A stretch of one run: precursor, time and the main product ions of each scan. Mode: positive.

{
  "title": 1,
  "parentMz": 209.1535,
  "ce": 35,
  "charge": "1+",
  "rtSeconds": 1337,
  "mz_values": [191.1605, 173.1931, 168.0866, 167.0532, 152.1220, 151.0878, 149.1387, 133.0972, 125.0910, 123.0871, 109.0628, 107.1471, 83.0245],
  "intensity_values": [3, 3, 10, 100, 6, 93, 4, 4, 2, 5, 8, 4, 8]
}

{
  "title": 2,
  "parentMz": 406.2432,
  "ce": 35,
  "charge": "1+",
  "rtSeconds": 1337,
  "mz_values": [388.7433, 226.9644, 209.0550, 167.1208, 151.0993],
  "intensity_values": [4, 21, 100, 4, 4]
}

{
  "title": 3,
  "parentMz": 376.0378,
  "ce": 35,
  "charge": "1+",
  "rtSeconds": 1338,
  "mz_values": [309.0080, 307.9944],
  "intensity_values": [4, 100]
}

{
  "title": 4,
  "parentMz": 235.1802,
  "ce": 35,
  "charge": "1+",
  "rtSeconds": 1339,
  "mz_values": [87.1273, 86.0554],
  "intensity_values": [5, 100]
}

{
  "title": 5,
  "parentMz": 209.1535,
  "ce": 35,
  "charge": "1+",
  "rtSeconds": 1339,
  "mz_values": [191.1123, 173.1067, 168.1042, 167.1310, 152.1726, 151.0829, 149.1457, 133.0495, 125.1531, 123.0887, 109.1019, 82.9949],
  "intensity_values": [3, 3, 8, 100, 6, 88, 3, 4, 2, 4, 7, 9]
}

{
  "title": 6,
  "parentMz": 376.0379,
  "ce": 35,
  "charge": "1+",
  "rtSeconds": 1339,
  "mz_values": [308.9946, 307.9111],
  "intensity_values": [6, 100]
}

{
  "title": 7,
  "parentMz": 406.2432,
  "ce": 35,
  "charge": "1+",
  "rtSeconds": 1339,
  "mz_values": [388.9497, 227.2410, 209.0983, 167.1335, 151.1045],
  "intensity_values": [4, 15, 100, 4, 4]
}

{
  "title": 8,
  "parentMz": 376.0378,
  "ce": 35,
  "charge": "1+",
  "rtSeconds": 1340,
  "mz_values": [307.9849],
  "intensity_values": [100]
}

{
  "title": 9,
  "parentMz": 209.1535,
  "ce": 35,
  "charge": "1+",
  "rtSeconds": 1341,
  "mz_values": [191.1783, 173.1399, 168.1302, 167.0935, 152.1015, 151.0571, 149.1399, 133.1021, 125.1418, 123.1325, 109.0453, 107.0821, 83.0250],
  "intensity_values": [3, 3, 10, 100, 7, 88, 4, 4, 2, 4, 9, 4, 9]
}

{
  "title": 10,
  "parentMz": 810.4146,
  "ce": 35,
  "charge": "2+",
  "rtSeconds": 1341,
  "mz_values": [1222.5555, 1221.4414, 1165.5273, 1164.3997, 1065.4797, 994.2831, 793.4316, 792.8206, 787.9747, 736.4618, 722.5395, 680.4103, 679.7726, 665.9760],
  "intensity_values": [5, 11, 7, 26, 11, 5, 7, 5, 19, 100, 14, 11, 43, 15]
}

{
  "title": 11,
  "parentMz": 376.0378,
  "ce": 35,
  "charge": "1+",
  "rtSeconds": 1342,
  "mz_values": [308.8981, 307.9419],
  "intensity_values": [7, 100]
}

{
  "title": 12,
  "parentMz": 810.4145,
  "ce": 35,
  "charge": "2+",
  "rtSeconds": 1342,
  "mz_values": [1221.4945, 1165.4598, 1164.4366, 1065.3524, 793.1776, 788.7042, 787.9354, 737.0473, 736.3549, 722.6323, 680.5612, 679.7999, 666.5665, 665.8284],
  "intensity_values": [12, 17, 32, 12, 13, 13, 16, 84, 100, 23, 42, 49, 14, 12]
}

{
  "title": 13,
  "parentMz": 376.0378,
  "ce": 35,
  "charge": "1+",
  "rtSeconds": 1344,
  "mz_values": [308.9981, 307.9622],
  "intensity_values": [6, 100]
}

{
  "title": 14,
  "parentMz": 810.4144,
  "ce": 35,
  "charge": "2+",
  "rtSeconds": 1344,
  "mz_values": [1221.4681, 1165.4969, 1164.5054, 1065.4595, 793.7097, 788.0613, 737.0699, 736.3399, 723.1089, 722.4234, 680.5563, 679.7524, 666.5423, 665.8723],
  "intensity_values": [14, 19, 29, 13, 9, 25, 81, 100, 14, 13, 45, 48, 11, 13]
}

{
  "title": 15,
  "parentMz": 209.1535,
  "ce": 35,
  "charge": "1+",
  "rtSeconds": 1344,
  "mz_values": [191.1861, 173.0815, 167.0808, 152.9765, 151.0724, 149.1773, 125.1608, 123.0835, 121.0984, 109.1263, 83.0823],
  "intensity_values": [7, 4, 100, 4, 79, 4, 2, 5, 2, 8, 7]
}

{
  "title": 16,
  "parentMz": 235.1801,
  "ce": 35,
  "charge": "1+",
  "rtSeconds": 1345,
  "mz_values": [87.1129, 86.0584],
  "intensity_values": [5, 100]
}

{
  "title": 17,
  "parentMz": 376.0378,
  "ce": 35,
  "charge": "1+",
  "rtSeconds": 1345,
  "mz_values": [308.9918, 307.9288],
  "intensity_values": [7, 100]
}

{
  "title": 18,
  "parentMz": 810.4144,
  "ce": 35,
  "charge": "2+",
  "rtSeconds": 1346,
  "mz_values": [1222.5236, 1221.5449, 1165.5477, 1164.4570, 1065.4143, 793.6164, 788.1009, 737.0489, 736.3273, 722.7117, 680.6020, 679.8210, 666.5988, 665.8207],
  "intensity_values": [9, 16, 21, 29, 16, 12, 23, 81, 100, 23, 39, 55, 14, 16]
}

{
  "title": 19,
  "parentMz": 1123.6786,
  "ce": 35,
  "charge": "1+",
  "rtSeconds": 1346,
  "mz_values": [1105.5662, 1095.6367, 1066.5852, 1065.5940, 1037.5879, 994.5461, 863.5558],
  "intensity_values": [24, 4, 2, 100, 4, 8, 2]
}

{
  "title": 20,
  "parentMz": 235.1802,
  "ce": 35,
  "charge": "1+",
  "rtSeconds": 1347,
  "mz_values": [87.1151, 86.0484],
  "intensity_values": [5, 100]
}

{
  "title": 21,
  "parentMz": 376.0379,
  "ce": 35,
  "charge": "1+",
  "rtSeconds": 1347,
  "mz_values": [308.9949, 307.9366],
  "intensity_values": [4, 100]
}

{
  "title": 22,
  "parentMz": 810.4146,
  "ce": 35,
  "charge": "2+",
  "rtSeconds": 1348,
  "mz_values": [1222.4756, 1221.4312, 1165.5330, 1164.5135, 1065.3826, 793.4960, 788.0435, 736.9974, 736.3025, 722.4102, 681.0801, 680.0160, 666.5640, 665.8430],
  "intensity_values": [10, 14, 19, 28, 15, 11, 25, 88, 100, 13, 11, 85, 12, 14]
}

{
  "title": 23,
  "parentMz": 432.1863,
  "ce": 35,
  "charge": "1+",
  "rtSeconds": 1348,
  "mz_values": [396.8906, 379.0104, 306.9456, 306.1609, 289.0324, 162.9599],
  "intensity_values": [100, 5, 30, 5, 5, 6]
}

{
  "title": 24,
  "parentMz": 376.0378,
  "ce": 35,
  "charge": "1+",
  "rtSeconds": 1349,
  "mz_values": [309.0052, 307.9223],
  "intensity_values": [5, 100]
}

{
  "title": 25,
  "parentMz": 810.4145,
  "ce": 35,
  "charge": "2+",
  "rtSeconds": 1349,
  "mz_values": [1221.4879, 1165.4749, 1164.4677, 1065.4425, 793.1130, 788.1104, 737.0799, 736.3217, 727.6647, 723.0802, 722.3950, 681.0438, 680.0627, 666.0845],
  "intensity_values": [15, 17, 30, 15, 12, 30, 90, 100, 10, 15, 11, 11, 88, 23]
}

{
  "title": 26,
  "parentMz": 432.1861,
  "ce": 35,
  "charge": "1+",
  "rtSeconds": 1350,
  "mz_values": [414.6525, 413.8792, 396.8877, 379.0062, 306.9391, 306.1865, 288.9651, 163.0001],
  "intensity_values": [11, 3, 100, 6, 27, 4, 6, 7]
}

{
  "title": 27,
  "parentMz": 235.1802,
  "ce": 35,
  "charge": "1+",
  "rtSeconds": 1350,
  "mz_values": [87.1277, 86.0519],
  "intensity_values": [6, 100]
}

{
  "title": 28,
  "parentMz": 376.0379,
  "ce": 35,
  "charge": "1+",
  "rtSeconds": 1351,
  "mz_values": [309.0057, 307.9304],
  "intensity_values": [6, 100]
}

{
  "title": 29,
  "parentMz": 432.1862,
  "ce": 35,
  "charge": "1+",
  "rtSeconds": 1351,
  "mz_values": [396.8645, 378.9287, 307.0562, 306.3423, 288.8622, 163.0164],
  "intensity_values": [100, 4, 24, 8, 5, 4]
}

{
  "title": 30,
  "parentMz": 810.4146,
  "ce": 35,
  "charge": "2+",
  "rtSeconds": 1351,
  "mz_values": [1221.5007, 1165.5690, 1164.4198, 1065.4650, 994.3745, 801.7313, 793.5186, 788.0635, 736.4360, 723.0276, 722.3631, 679.9266, 666.4734, 665.8224],
  "intensity_values": [13, 7, 29, 9, 5, 8, 7, 16, 100, 5, 13, 60, 5, 11]
}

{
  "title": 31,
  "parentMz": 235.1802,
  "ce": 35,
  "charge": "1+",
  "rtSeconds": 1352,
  "mz_values": [87.0501, 86.0350],
  "intensity_values": [6, 100]
}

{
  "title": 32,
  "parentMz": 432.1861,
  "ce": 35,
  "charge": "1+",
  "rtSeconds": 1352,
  "mz_values": [396.9405, 396.3144, 378.9616, 306.9377, 289.0966, 163.0730],
  "intensity_values": [100, 14, 5, 37, 4, 5]
}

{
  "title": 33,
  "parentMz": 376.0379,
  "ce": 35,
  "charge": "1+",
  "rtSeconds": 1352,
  "mz_values": [308.9701, 307.9053],
  "intensity_values": [5, 100]
}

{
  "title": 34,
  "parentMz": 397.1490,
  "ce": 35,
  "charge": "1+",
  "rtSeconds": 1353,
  "mz_values": [379.0105, 360.9591, 343.0471, 295.0097, 288.8951, 270.9654, 253.0540, 234.9429, 217.0709, 205.0464, 199.0909, 186.9802, 144.9767, 127.0314],
  "intensity_values": [34, 27, 9, 51, 66, 47, 14, 20, 34, 15, 16, 30, 9, 100]
}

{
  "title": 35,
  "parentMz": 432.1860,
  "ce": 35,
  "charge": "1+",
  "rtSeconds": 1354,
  "mz_values": [397.0323, 396.2772, 378.8043, 306.8358, 288.9780, 162.9656],
  "intensity_values": [100, 14, 5, 39, 5, 5]
}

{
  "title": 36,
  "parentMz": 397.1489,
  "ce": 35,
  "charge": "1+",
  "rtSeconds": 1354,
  "mz_values": [378.8800, 361.1710, 343.1038, 295.0306, 288.8873, 271.0624, 253.0436, 234.9738, 217.0301, 205.0882, 199.0722, 186.9852, 144.9577, 126.9814],
  "intensity_values": [42, 18, 7, 51, 74, 40, 16, 21, 34, 16, 18, 32, 10, 100]
}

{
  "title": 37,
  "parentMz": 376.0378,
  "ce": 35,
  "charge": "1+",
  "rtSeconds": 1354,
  "mz_values": [308.9809, 307.9204],
  "intensity_values": [5, 100]
}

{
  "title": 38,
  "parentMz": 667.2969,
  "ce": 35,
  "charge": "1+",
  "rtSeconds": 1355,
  "mz_values": [649.1890, 635.1454, 617.1733, 591.2781, 510.1512, 496.1506, 478.0926, 452.2010],
  "intensity_values": [2, 100, 6, 3, 19, 3, 4, 10]
}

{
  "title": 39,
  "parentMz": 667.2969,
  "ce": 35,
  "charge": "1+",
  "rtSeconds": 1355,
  "mz_values": [649.1018, 636.2014, 635.2111, 631.1733, 617.1411, 591.1536, 511.2222, 510.1344, 496.0816, 478.2214, 453.2719, 452.2373],
  "intensity_values": [3, 19, 100, 2, 6, 2, 3, 19, 3, 3, 2, 9]
}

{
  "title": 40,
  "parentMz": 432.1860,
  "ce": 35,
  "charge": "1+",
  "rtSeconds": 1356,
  "mz_values": [396.8599, 379.0172, 306.8984, 288.9301, 162.9795],
  "intensity_values": [100, 4, 33, 5, 4]
}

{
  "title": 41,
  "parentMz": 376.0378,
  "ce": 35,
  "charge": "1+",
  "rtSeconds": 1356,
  "mz_values": [309.0095, 307.9651],
  "intensity_values": [6, 100]
}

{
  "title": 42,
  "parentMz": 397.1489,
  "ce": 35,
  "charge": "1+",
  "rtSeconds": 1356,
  "mz_values": [379.0604, 360.9461, 343.1788, 295.0251, 289.0781, 271.0338, 252.9168, 234.9097, 217.0775, 205.0321, 199.0206, 187.0748, 144.9702, 126.9931],
  "intensity_values": [54, 27, 10, 98, 38, 37, 19, 23, 40, 23, 29, 53, 16, 100]
}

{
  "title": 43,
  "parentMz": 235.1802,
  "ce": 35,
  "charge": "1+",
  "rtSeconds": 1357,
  "mz_values": [87.0678, 86.0401],
  "intensity_values": [6, 100]
}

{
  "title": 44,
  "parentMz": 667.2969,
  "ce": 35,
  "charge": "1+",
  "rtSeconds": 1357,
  "mz_values": [636.1859, 635.1879, 617.2022, 591.1774, 511.1872, 510.1060, 495.9816, 478.0084, 452.2368],
  "intensity_values": [21, 100, 5, 2, 3, 20, 3, 3, 10]
}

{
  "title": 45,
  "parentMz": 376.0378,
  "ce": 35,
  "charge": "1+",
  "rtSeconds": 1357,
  "mz_values": [308.9803, 307.9638],
  "intensity_values": [6, 100]
}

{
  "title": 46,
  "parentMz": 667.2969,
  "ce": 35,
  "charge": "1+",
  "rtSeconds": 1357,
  "mz_values": [649.0634, 636.1995, 635.2034, 617.1692, 591.1053, 511.1760, 510.1397, 496.0870, 478.1609, 453.3008, 452.2887],
  "intensity_values": [3, 30, 100, 5, 2, 5, 19, 3, 2, 2, 7]
}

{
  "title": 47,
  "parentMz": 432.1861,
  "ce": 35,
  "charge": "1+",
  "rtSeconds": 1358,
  "mz_values": [413.7960, 396.9654, 396.2314, 379.0030, 306.9428, 306.1966, 289.0868, 163.0049],
  "intensity_values": [3, 100, 14, 6, 32, 7, 6, 8]
}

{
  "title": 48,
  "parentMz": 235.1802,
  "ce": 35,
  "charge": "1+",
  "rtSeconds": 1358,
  "mz_values": [87.1321, 86.0350],
  "intensity_values": [5, 100]
}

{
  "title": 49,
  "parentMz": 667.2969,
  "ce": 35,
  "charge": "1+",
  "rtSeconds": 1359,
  "mz_values": [649.0973, 636.1623, 635.1851, 617.1510, 591.1851, 511.1989, 510.1300, 495.9749, 478.1044, 453.2902, 452.1937],
  "intensity_values": [3, 19, 100, 5, 2, 3, 21, 3, 3, 2, 8]
}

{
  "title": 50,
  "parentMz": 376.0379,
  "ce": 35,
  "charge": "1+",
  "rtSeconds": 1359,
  "mz_values": [308.9775, 307.9263],
  "intensity_values": [3, 100]
}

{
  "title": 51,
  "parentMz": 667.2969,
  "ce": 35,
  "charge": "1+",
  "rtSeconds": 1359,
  "mz_values": [649.1061, 637.2208, 636.1913, 635.1403, 617.1878, 591.2503, 511.1406, 510.1528, 496.0273, 478.0506, 453.2460, 452.2001],
  "intensity_values": [3, 4, 32, 100, 4, 2, 6, 20, 3, 2, 2, 7]
}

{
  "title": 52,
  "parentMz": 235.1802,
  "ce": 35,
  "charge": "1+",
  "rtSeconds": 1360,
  "mz_values": [87.0444, 86.0601],
  "intensity_values": [5, 100]
}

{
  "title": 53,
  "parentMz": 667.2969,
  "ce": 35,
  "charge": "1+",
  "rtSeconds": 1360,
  "mz_values": [649.1081, 636.1829, 635.1501, 617.1659, 511.1282, 510.0916, 495.9532, 478.0190, 453.3242, 452.1970],
  "intensity_values": [3, 22, 100, 5, 3, 21, 3, 4, 2, 9]
}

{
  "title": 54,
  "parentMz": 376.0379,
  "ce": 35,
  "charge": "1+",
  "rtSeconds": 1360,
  "mz_values": [308.9062, 307.9501],
  "intensity_values": [4, 100]
}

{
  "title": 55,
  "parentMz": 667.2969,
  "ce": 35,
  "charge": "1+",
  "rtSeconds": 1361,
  "mz_values": [649.0904, 637.1474, 636.2105, 635.1959, 618.1558, 617.1265, 511.1881, 510.1614, 496.0750, 478.0843, 453.2224, 452.2316],
  "intensity_values": [3, 5, 32, 100, 2, 5, 5, 22, 3, 2, 2, 7]
}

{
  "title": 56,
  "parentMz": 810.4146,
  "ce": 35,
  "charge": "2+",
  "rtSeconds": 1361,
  "mz_values": [1221.4884, 1165.5002, 1164.4882, 1065.3589, 994.3354, 801.6680, 793.0170, 787.9769, 736.4337, 727.6730, 722.5239, 679.9480, 666.4391, 665.8224],
  "intensity_values": [10, 6, 26, 11, 6, 8, 7, 18, 100, 5, 14, 52, 5, 11]
}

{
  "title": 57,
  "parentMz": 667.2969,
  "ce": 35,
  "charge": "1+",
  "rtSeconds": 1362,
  "mz_values": [649.0961, 648.1840, 647.1124, 636.1897, 635.1915, 631.1022, 617.1465, 511.1856, 510.1058, 496.0039, 478.1139, 452.2721],
  "intensity_values": [3, 4, 4, 16, 100, 3, 5, 3, 29, 3, 5, 9]
}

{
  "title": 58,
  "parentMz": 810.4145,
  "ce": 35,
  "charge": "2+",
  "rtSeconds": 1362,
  "mz_values": [1222.5802, 1221.4595, 1165.5006, 1164.5593, 1065.4241, 793.4952, 788.0757, 737.0372, 736.3354, 727.7487, 722.6415, 680.9756, 680.0594, 666.0948],
  "intensity_values": [8, 13, 15, 31, 12, 8, 27, 66, 100, 9, 21, 16, 77, 24]
}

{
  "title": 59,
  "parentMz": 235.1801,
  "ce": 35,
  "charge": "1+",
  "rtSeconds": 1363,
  "mz_values": [87.0545, 86.0342],
  "intensity_values": [5, 100]
}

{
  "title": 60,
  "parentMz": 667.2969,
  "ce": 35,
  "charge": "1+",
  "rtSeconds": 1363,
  "mz_values": [649.1759, 648.1049, 647.0659, 636.1912, 635.1663, 631.0946, 617.2043, 591.1887, 511.2554, 510.0686, 495.9464, 478.0074, 452.1901],
  "intensity_values": [4, 4, 4, 15, 100, 4, 5, 2, 4, 40, 4, 6, 9]
}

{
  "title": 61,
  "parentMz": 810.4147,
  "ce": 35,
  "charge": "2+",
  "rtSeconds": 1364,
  "mz_values": [1221.4886, 1165.4910, 1164.4375, 1065.4131, 994.3530, 801.6192, 793.0838, 788.0295, 736.4397, 727.6245, 722.5389, 679.9907, 679.3501, 665.9610],
  "intensity_values": [10, 7, 23, 10, 5, 7, 6, 17, 100, 4, 12, 51, 6, 14]
}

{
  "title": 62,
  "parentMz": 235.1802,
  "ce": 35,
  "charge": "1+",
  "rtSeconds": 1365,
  "mz_values": [87.1100, 86.0003],
  "intensity_values": [5, 100]
}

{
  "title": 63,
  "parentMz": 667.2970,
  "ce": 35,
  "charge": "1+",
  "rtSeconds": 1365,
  "mz_values": [649.1248, 648.1129, 647.0937, 636.2192, 635.1982, 631.0778, 617.2109, 599.2417, 511.1663, 510.0906, 495.9781, 478.0955, 452.2385, 337.2059],
  "intensity_values": [4, 3, 3, 15, 100, 4, 5, 2, 5, 47, 5, 7, 9, 3]
}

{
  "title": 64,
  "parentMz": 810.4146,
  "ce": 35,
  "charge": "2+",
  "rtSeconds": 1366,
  "mz_values": [1221.4956, 1165.4929, 1164.4412, 1065.3651, 994.3589, 801.5975, 793.5508, 792.8246, 788.0246, 736.4450, 727.9806, 722.5220, 679.9864, 665.9620],
  "intensity_values": [12, 6, 24, 10, 5, 5, 5, 5, 17, 100, 3, 13, 51, 14]
}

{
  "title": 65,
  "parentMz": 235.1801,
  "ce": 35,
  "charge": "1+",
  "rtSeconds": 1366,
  "mz_values": [87.0562, 86.0326],
  "intensity_values": [5, 100]
}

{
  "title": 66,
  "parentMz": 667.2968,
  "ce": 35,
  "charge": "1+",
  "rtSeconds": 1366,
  "mz_values": [649.0678, 648.1381, 647.1213, 636.2051, 635.1772, 631.1733, 617.1440, 599.1912, 511.1754, 510.1014, 496.0302, 478.0358, 452.2158, 337.1226],
  "intensity_values": [4, 3, 2, 11, 100, 5, 6, 2, 4, 49, 5, 8, 9, 2]
}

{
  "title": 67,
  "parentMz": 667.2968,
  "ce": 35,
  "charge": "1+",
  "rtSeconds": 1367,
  "mz_values": [649.1581, 637.1696, 636.1956, 635.2173, 631.1482, 617.1896, 607.1828, 511.1649, 510.1163, 495.9895, 478.0645, 453.3405, 452.2344, 337.1774],
  "intensity_values": [3, 3, 31, 100, 3, 3, 2, 13, 43, 5, 5, 2, 7, 2]
}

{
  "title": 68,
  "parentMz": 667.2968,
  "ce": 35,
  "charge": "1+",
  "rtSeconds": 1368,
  "mz_values": [649.1047, 648.1227, 647.1375, 636.2221, 635.1230, 631.1339, 617.1905, 607.1631, 511.1871, 510.1311, 495.9812, 478.1364, 452.1915, 337.1786],
  "intensity_values": [3, 3, 3, 17, 100, 4, 5, 2, 6, 50, 4, 8, 9, 3]
}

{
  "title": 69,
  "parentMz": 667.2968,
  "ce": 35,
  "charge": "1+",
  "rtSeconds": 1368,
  "mz_values": [649.0897, 637.2813, 636.2001, 635.2313, 631.1232, 618.1889, 617.1277, 607.1011, 511.1747, 510.1494, 496.0103, 478.0308, 453.3193, 452.2602],
  "intensity_values": [4, 3, 30, 100, 4, 2, 5, 2, 13, 50, 5, 6, 2, 7]
}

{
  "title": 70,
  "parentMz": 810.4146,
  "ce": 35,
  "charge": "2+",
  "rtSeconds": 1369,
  "mz_values": [1221.5029, 1165.5481, 1164.4865, 1065.4126, 994.4800, 801.7185, 793.4848, 792.8122, 787.9598, 736.4681, 727.6176, 722.5378, 679.9308, 665.8093],
  "intensity_values": [12, 7, 27, 11, 5, 7, 6, 4, 17, 100, 5, 13, 52, 10]
}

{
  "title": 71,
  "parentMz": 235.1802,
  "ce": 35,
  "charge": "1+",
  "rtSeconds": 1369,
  "mz_values": [87.0206, 86.0377],
  "intensity_values": [6, 100]
}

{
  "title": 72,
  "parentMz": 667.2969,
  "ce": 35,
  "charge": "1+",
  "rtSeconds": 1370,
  "mz_values": [649.1206, 648.0635, 647.0052, 636.2577, 635.1562, 631.0794, 617.1006, 607.1936, 511.1420, 510.1086, 496.0406, 478.1102, 452.2264, 337.1906],
  "intensity_values": [4, 4, 4, 16, 100, 5, 6, 3, 6, 50, 6, 9, 9, 3]
}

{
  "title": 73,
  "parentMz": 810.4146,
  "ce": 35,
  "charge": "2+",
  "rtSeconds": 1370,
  "mz_values": [1221.5264, 1165.6370, 1164.4930, 1065.4084, 994.3892, 801.7491, 793.4232, 788.3805, 787.7586, 736.4673, 727.8698, 722.5456, 679.9785, 666.0319],
  "intensity_values": [12, 7, 25, 10, 5, 6, 6, 7, 12, 100, 5, 15, 59, 16]
}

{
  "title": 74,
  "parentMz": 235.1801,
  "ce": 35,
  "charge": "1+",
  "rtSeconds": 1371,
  "mz_values": [87.1512, 86.0418],
  "intensity_values": [5, 100]
}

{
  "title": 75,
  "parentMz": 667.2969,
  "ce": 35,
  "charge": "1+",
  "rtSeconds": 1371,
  "mz_values": [649.0790, 648.0712, 647.1051, 636.1778, 635.1730, 631.1409, 617.2374, 599.1251, 511.1097, 510.0687, 496.0513, 477.9939, 452.1809, 337.1869],
  "intensity_values": [4, 6, 7, 13, 100, 4, 5, 3, 5, 48, 4, 7, 9, 3]
}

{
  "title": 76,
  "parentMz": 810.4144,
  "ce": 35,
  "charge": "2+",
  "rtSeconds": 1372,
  "mz_values": [1221.5410, 1165.4751, 1164.4424, 1065.4468, 994.3729, 801.6209, 793.2915, 788.0325, 736.9116, 736.3110, 722.4075, 680.4247, 679.7696, 666.0150],
  "intensity_values": [16, 9, 32, 12, 8, 8, 8, 23, 35, 100, 13, 18, 56, 20]
}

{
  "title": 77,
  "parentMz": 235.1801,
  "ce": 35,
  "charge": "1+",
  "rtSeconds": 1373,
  "mz_values": [87.1428, 86.0558],
  "intensity_values": [4, 100]
}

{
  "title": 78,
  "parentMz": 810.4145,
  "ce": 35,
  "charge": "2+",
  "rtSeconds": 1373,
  "mz_values": [1221.5970, 1165.5488, 1164.5198, 1065.3618, 793.1298, 788.5261, 787.8033, 737.4742, 736.5200, 723.1406, 722.3165, 680.5507, 679.8428, 666.1464],
  "intensity_values": [9, 12, 18, 10, 7, 10, 9, 16, 100, 8, 10, 23, 31, 15]
}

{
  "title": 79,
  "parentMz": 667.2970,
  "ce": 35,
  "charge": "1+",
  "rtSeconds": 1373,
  "mz_values": [649.2126, 648.0695, 635.1977, 631.0756, 617.1840, 607.1093, 599.1894, 591.1418, 575.0938, 510.1012, 496.0948, 478.1137, 452.2376, 337.1890],
  "intensity_values": [6, 3, 100, 5, 6, 2, 4, 2, 2, 44, 4, 7, 11, 4]
}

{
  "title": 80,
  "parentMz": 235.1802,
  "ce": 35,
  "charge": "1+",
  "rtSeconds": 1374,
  "mz_values": [87.0573, 86.0614],
  "intensity_values": [5, 100]
}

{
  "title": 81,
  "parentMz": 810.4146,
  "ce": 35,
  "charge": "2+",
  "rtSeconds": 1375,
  "mz_values": [1221.5581, 1165.5029, 1164.4758, 1065.4482, 793.5396, 788.5828, 787.8498, 736.9847, 736.3058, 722.5876, 680.4918, 679.7953, 666.5381, 665.8707],
  "intensity_values": [18, 17, 38, 15, 16, 18, 18, 100, 100, 23, 54, 58, 16, 17]
}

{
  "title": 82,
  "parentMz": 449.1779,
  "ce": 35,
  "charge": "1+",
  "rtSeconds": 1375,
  "mz_values": [287.1651],
  "intensity_values": [100]
}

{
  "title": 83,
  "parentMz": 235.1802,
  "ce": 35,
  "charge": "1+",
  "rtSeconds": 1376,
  "mz_values": [87.1121, 86.0044],
  "intensity_values": [6, 100]
}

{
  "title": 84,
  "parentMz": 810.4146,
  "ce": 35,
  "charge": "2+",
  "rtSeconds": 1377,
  "mz_values": [1222.7316, 1221.5947, 1165.5753, 1164.5039, 1065.4775, 793.6044, 788.0991, 737.0455, 736.3297, 723.0624, 722.3593, 680.9804, 680.0000, 666.0670],
  "intensity_values": [12, 13, 17, 29, 14, 10, 27, 87, 100, 12, 12, 13, 89, 24]
}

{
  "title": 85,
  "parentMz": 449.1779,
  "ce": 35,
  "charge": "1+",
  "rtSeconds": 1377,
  "mz_values": [287.1272],
  "intensity_values": [100]
}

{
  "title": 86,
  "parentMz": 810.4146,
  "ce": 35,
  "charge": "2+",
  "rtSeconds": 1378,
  "mz_values": [1222.5367, 1221.4694, 1165.4976, 1164.4506, 1065.4094, 994.4514, 793.0882, 788.0307, 737.0012, 736.3249, 722.6480, 680.9404, 680.0244, 666.0801],
  "intensity_values": [11, 14, 22, 35, 14, 9, 11, 27, 100, 99, 24, 12, 93, 25]
}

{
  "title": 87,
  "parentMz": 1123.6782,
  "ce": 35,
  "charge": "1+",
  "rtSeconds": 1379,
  "mz_values": [1105.5708, 1095.5334, 1066.5853, 1065.5574, 1037.6548, 994.5394, 863.5902],
  "intensity_values": [25, 3, 3, 100, 4, 7, 2]
}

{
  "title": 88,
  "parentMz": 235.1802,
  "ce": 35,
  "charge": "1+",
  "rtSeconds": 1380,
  "mz_values": [87.0862, 86.0373],
  "intensity_values": [4, 100]
}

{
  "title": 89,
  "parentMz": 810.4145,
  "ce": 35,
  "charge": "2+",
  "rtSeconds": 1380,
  "mz_values": [1221.5155, 1165.4325, 1164.4866, 1065.4275, 793.5372, 788.1347, 737.0667, 736.3289, 723.1124, 722.4079, 680.9825, 680.0175, 666.5109, 665.7720],
  "intensity_values": [15, 16, 35, 15, 9, 29, 84, 100, 13, 13, 14, 85, 16, 15]
}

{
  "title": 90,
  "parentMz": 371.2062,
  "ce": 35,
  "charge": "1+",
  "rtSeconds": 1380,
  "mz_values": [209.1184, 191.1529, 165.1663, 151.1215, 149.1336],
  "intensity_values": [100, 4, 4, 6, 2]
}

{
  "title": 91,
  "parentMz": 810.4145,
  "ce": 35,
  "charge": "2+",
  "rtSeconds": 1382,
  "mz_values": [1222.4136, 1221.5222, 1165.5779, 1164.5255, 1065.4185, 788.5974, 787.7957, 737.4588, 736.5739, 722.6404, 680.9658, 680.0248, 666.4822, 665.8094],
  "intensity_values": [5, 9, 10, 19, 9, 9, 10, 15, 100, 12, 9, 55, 8, 7]
}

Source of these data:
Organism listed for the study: Cucurbita maxima
Mass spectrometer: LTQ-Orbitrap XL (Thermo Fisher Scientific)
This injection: organism: Cucurbita maxima; isolate: KDRI2022_SE67_CM0001; treatment: raw; tissue: fruit
Data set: LC-MS analysis of boiled squash
